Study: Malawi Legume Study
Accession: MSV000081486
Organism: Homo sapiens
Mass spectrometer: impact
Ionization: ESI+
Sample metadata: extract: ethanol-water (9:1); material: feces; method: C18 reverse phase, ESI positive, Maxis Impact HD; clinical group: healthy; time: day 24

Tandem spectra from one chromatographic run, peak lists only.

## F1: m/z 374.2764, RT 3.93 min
strong (>30%): 355.2628
medium (5-30%): 143.0849 145.1021 149.0606 159.1143 199.1442 213.1669 261.1803 356.2644 374.2771
weak (<5%): 85.0656 95.0861 105.0687 107.0845 117.0674 119.0899 131.0844 147.1176 161.1337 163.1118 175.1456 189.1273 215.1803 227.1729 241.1964 247.1697 248.1756 301.2134 313.2066 328.9983 337.2516 349.0059 357.2762 358.0112

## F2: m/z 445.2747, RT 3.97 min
strong (>30%): 445.2793
medium (5-30%): 102.0902 123.1159 125.0277 128.0690 136.0756 145.1046 160.9843 204.9710 215.0237 219.1758 230.0546 233.1006 243.0517 265.1328 274.0759 285.0636 311.0358 337.1049 338.1121 338.7830 340.9017 342.0892 375.0727 383.2031 388.9668 407.0722 413.0367 421.0853 425.0707 426.5217 437.5290 442.7603 443.3032 443.3344 443.7419

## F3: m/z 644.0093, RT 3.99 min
strong (>30%): 644.0102
medium (5-30%): 149.0574 150.0606 332.1634 334.1033 337.1064 410.7435 602.0237
weak (<5%): 125.1000 165.0228 168.0103 198.9370 215.0307 217.1418 225.9215 229.0534 252.9279 253.1999 258.9242 294.0962 315.1299 357.9222 358.9142 370.6986 372.0902 379.1386 397.3105 400.0455 417.0880 442.5386 452.9167 461.2003 467.1696 506.1838 508.9518 641.5084

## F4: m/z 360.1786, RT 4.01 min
strong (>30%): 163.0750
medium (5-30%): 104.9483 105.0342 129.0547 132.8996 149.0616 157.0841 160.0768 164.0779 174.9022 191.0210 201.1465 294.9550 316.9869 317.9980 357.9965 358.2486
weak (<5%): 116.0010 126.0855 144.9783 147.0454 159.0422 220.0254 224.1531 230.9275 232.9858 254.9176 274.1397 343.1610 344.6672 345.1147 356.4288 358.1343

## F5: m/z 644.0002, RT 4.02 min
strong (>30%): 149.0581 315.1270 521.8901 602.0210 622.0229 641.0063
medium (5-30%): 135.1192 203.0902 209.0492 215.0659 219.0129 244.0548 277.0130 282.0813 285.1102 291.1014 311.9460 360.9814 372.0767 376.2248 379.3104 394.2126 462.4544 479.3854 482.1606 501.1817 517.0241 518.0064 547.0833 550.3726 556.0171 557.5901 582.0215 606.0083 612.0154 641.5547

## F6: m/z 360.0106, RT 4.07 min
strong (>30%): 163.0751
medium (5-30%): 105.0350 107.0699 147.0388 164.0793 221.1206 235.1737 326.1345 329.0062 333.9368 358.2638
weak (<5%): 123.0681 137.1301 149.0601 165.0847 166.0842 179.0036 183.1505 190.1171 208.0902 211.1265 212.0785 247.1362 247.9326 263.1620 269.1562 275.0569 276.9828 285.0556 288.0683 293.0611 301.2496 317.1692 335.0312 344.1707 349.0907

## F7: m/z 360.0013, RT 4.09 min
strong (>30%): 163.0739
medium (5-30%): 77.0386 105.0338 106.0297 137.1313 149.0624 154.0159 164.0784 189.1209 197.0054 199.1001 220.9613 225.1369 248.9248 253.1636 265.9449 271.1094 273.0689 280.9757 286.1484 292.9203 311.0006 311.1947 343.1730 351.0081 358.2529 360.0052
weak (<5%): 137.0488 171.9651 203.9769 264.0932 274.1528 291.9429 351.9609 357.2310 358.3060

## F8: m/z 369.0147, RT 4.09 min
strong (>30%): 100.9585 120.9804 131.9557 137.9935 150.0083 164.9640 183.0196 196.9212 223.0615 223.9784 225.1572 229.9491 243.9487 245.9333 247.9297 267.0587 271.9745 275.1303 286.9820 291.9370 329.9494 338.4181 348.6892 349.0138 349.1967 352.0104 353.0405 354.0137 359.0053 367.1396

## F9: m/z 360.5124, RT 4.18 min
strong (>30%): 163.0758
medium (5-30%): 105.0341 149.0583 162.1256 164.0775 341.2472
weak (<5%): 86.0029 95.0836 106.0760 107.0852 119.0824 126.0824 129.0757 138.0417 157.1027 166.0899 213.0800 215.0186 217.1596 228.8942 244.1800 245.9403 257.2313 261.0672 272.0941 275.1424 278.1660 284.0381 289.1318 313.0161 315.1197 337.0114 339.0798 342.0084 342.2514 358.2528

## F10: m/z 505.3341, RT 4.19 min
strong (>30%): 505.3358
medium (5-30%): 133.0642 133.0865 136.0219 159.1044 162.0425 172.0615 179.9989 189.0805 195.0253 200.9377 256.0453 268.0114 291.9208 309.9338 334.1688 389.2494 391.0885 405.0358 411.9554 431.0229 434.1233 438.6731 451.1046 453.4666 457.7888 466.2913 485.1935 489.2219 502.3166
weak (<5%): 82.9461 180.9475 205.0002 407.0555 450.1075 501.9431

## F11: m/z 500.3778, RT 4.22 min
strong (>30%): 117.0877 163.0758 175.1293 175.1491 483.3508 484.3564
medium (5-30%): 95.0870 129.1019 135.1076 162.1095 176.1431 180.0185 183.0263 193.1232 197.0054 209.0909 221.0318 233.1754 239.1864 277.1389 299.1690 301.0715 309.2165 311.2025 321.1301 321.2560 337.1013 339.2499 359.0035 370.1895 384.0402 425.3020 451.1990 456.9591 463.1969 463.2377

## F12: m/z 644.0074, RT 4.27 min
strong (>30%): 644.0111
medium (5-30%): 164.9263 185.0287 200.9678 207.0067 318.0016 332.1570 337.1035 376.9837 393.9705 505.1901 517.9742 585.5400 602.0162 641.0118 642.3287
weak (<5%): 177.0538 265.9207 313.0332 316.1237 317.0378 326.9325 333.1493 440.2923 455.9637 486.8486 499.9640 512.1065 516.1465 559.2053 560.0606 582.0114 601.9217 603.0206 604.0529 609.9204

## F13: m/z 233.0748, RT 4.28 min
strong (>30%): 233.0780
medium (5-30%): 105.0316 162.0460 182.9417 198.1090 209.0625
weak (<5%): 133.1008 136.9340 149.0813 150.0815 163.0945 176.0816 186.0991 189.0396 191.9606 198.0337 200.0725 209.9503 214.1225 215.0084 218.1047 228.9589

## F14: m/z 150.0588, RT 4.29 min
strong (>30%): 105.0347 106.0355 150.0624
medium (5-30%): 103.9984 121.9899 133.0019 140.0498 148.0426

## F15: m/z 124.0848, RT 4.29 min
strong (>30%): 124.0876
medium (5-30%): 83.0605 84.0452 107.0597 107.0846

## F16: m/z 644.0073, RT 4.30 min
strong (>30%): 644.0093
medium (5-30%): 149.0528 282.0821 306.0490 315.1230 317.7017 319.1199 331.0804 334.1709 337.0954 338.9236 387.0792 420.1704 472.3179 491.2048 493.1350 522.0396 528.9249 545.2886 586.2126 589.1039 596.5395 621.1987 622.0339 641.0019 641.9874
weak (<5%): 134.0805 176.0896 230.1550 282.9872 298.2671 316.0996 395.9430 491.0482 542.2692 562.2200

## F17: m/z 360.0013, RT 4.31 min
strong (>30%): 163.0740
medium (5-30%): 105.0352 160.9214 163.0392 164.0808 193.0948 209.0490 221.0733 227.0022 271.1001 276.9861 300.1390 323.2246 341.1733 343.1677 344.9780
weak (<5%): 150.0514 318.9944 339.1638

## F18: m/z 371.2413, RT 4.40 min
strong (>30%): 371.2412
medium (5-30%): 80.9521 125.9887 159.1153 161.1282 170.9789 185.1398 191.1407 205.1219 207.0285 229.9242 246.1540 250.9245 259.2126 265.2014 280.2102 280.9415 336.9506 338.9962 348.2714 348.7610 348.9767 350.8352 355.2591 355.9525 358.0116 360.6783 369.3518

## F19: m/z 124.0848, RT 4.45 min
strong (>30%): 124.0862
medium (5-30%): 79.0559

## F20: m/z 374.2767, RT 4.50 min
strong (>30%): 355.2624
medium (5-30%): 145.1007 159.1151 199.1473 213.1639 227.1785 239.1784 245.1540 254.2023 273.1823 337.2518 356.2654 374.2760
weak (<5%): 95.0865 105.0679 109.1017 119.0852 121.1009 131.0845 133.1007 147.1169 157.1011 169.1022 171.1158 173.1320 185.1323 197.1329 209.1328 211.1472 227.1445 240.1829 246.1569 247.1703 255.2073 319.2408 357.2709

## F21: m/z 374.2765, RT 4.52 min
strong (>30%): 355.2628
medium (5-30%): 145.1007 159.1166 199.1475 213.1632 227.1790 239.1789 245.1528 254.2021 337.2526 356.2663 374.2763
weak (<5%): 119.0851 131.0854 133.1007 147.1160 157.1003 161.1315 171.1158 173.1324 183.1165 185.1322 197.1313 211.1482 227.1420 240.1824 247.1684 255.2075 261.1851 273.1839 319.2408 357.2689

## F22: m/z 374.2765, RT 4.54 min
strong (>30%): 355.2628
medium (5-30%): 145.1007 159.1166 199.1474 213.1624 227.1790 239.1785 245.1528 254.2021 337.2505 356.2650 374.2760
weak (<5%): 119.0852 131.0845 133.1015 147.1167 157.1012 161.1323 171.1156 173.1317 183.1158 185.1322 187.1476 197.1322 211.1472 215.1795 227.1416 240.1828 247.1679 255.2071 273.1841 319.2405 357.2681

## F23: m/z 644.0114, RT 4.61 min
strong (>30%): 644.0095
medium (5-30%): 140.0473 149.0601 184.0833 203.9995 243.0708 248.9989 254.0957 290.1676 296.2433 326.9246 334.0954 337.1034 353.0743 355.2637 361.1664 369.1250 391.0929 419.1571 425.0358 515.2277 520.7151 561.9194 573.2435 573.2980 578.6606 591.9661 599.0441 603.0185 604.0300 622.0404 625.0400 640.9915 641.0668 641.3274 641.9960

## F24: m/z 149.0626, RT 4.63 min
strong (>30%): 149.0589
medium (5-30%): 105.0319
weak (<5%): 106.0368 107.0177

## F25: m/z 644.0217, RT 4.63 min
strong (>30%): 130.9991 149.0612 154.0165 213.1096 223.0284 235.0771 273.1353 279.0421 295.1048 297.1213 303.0075 334.8830 353.0772 356.0968 366.1412 392.1024 466.9930 471.0193 484.1263 485.5050 510.9996 525.1668 583.6825 596.1290 602.0345 636.5515 640.3134 640.9973 641.5082 642.3132 642.5027
medium (5-30%): 128.9526 206.1832 451.9080 555.2720 641.2797

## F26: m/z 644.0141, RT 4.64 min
strong (>30%): 644.0116
medium (5-30%): 91.9160 101.0548 136.0803 149.0581 194.9143 197.0112 250.9477 260.9720 286.0657 301.1679 333.1754 333.2121 334.1052 371.1927 396.0306 405.3894 462.1042 466.2567 490.1994 499.7801 552.6695 559.5460 584.2330 585.2634 600.9478 606.0520
weak (<5%): 196.0535 228.1600 267.0726 350.0078 396.0533 455.9883 600.0236 602.0559 608.2054

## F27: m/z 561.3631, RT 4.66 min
strong (>30%): 561.3603
medium (5-30%): 152.9133 164.0552 175.0245 208.9901 226.9434 226.9926 233.1741 236.0201 245.0973 260.0519 264.0071 273.0740 276.8677 280.9861 283.0244 286.0607 300.9153 351.0359 354.0565 360.0656 365.1111 380.9300 413.0946 417.0692 441.2420 449.9864 473.1579 479.1388 482.1780 485.2366 524.2089 533.2067 549.2117 558.8010 559.2192

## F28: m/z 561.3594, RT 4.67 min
strong (>30%): 561.3645
medium (5-30%): 99.9912 115.0751 159.0258 160.9984 163.0221 197.0132 201.1636 209.0163 239.0404 240.0346 248.0992 257.1610 263.9675 279.1075 283.0201 283.2489 289.1422 347.9694 350.8760 365.1597 389.2461 407.0388 419.0357 423.0582 439.1619 445.0650 477.9972 489.5147 512.2394 515.9163 519.0427 523.3002 530.5709 554.5378 558.2866

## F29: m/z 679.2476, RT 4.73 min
strong (>30%): 337.1049 365.1343
medium (5-30%): 338.1118 366.1424
weak (<5%): 337.0218 367.1360 540.1932

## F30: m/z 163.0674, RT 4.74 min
strong (>30%): 105.0344
medium (5-30%): 90.0155 125.0367 139.9805 145.0701 150.1107

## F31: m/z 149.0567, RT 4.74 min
strong (>30%): 149.0591
medium (5-30%): 105.0334
weak (<5%): 131.9299 132.0043 137.0264

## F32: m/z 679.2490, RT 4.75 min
strong (>30%): 337.1052 365.1358
medium (5-30%): 338.1091 366.1383
weak (<5%): 339.0992

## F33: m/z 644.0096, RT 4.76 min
strong (>30%): 644.0049
medium (5-30%): 105.0312 149.0603 274.1366 286.1313 323.9622 327.1557 330.8144 337.0787 337.1053 366.0368 369.1429 389.1211 391.0667 394.9005 395.1993 434.9101 437.1001 464.2282 480.9512 533.2986 546.2068 584.7354 596.1677 602.0340 603.9454 619.9870 623.0419 630.0054 640.0972 640.9898 641.5076 641.6089
weak (<5%): 333.2043 434.0840 498.2660

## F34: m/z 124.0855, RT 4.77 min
strong (>30%): 124.0867
weak (<5%): 107.0598 115.9629

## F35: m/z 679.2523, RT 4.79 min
strong (>30%): 337.1028 365.1358
medium (5-30%): 338.1059 366.1386
weak (<5%): 367.1396 548.9534

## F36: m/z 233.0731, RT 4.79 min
strong (>30%): 105.0328 150.0771 159.0067 174.0668 182.0823 191.0925 197.0112 222.0785
medium (5-30%): 137.0953 174.9455 187.1061 191.1302 214.1059 214.9170

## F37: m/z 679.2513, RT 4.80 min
strong (>30%): 337.1036 365.1346
medium (5-30%): 338.1038 366.1406
weak (<5%): 313.7353 366.1040

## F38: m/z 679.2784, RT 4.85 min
strong (>30%): 337.1035 365.1350
medium (5-30%): 338.1084 366.1420 367.1398
weak (<5%): 268.1374 339.1137 365.0878

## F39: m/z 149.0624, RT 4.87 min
strong (>30%): 149.0589
medium (5-30%): 105.0335
weak (<5%): 95.0475 106.0392 128.0218

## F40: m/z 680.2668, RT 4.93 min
strong (>30%): 337.1029 365.1348
medium (5-30%): 338.1064 366.1368
weak (<5%): 365.0905 367.1420
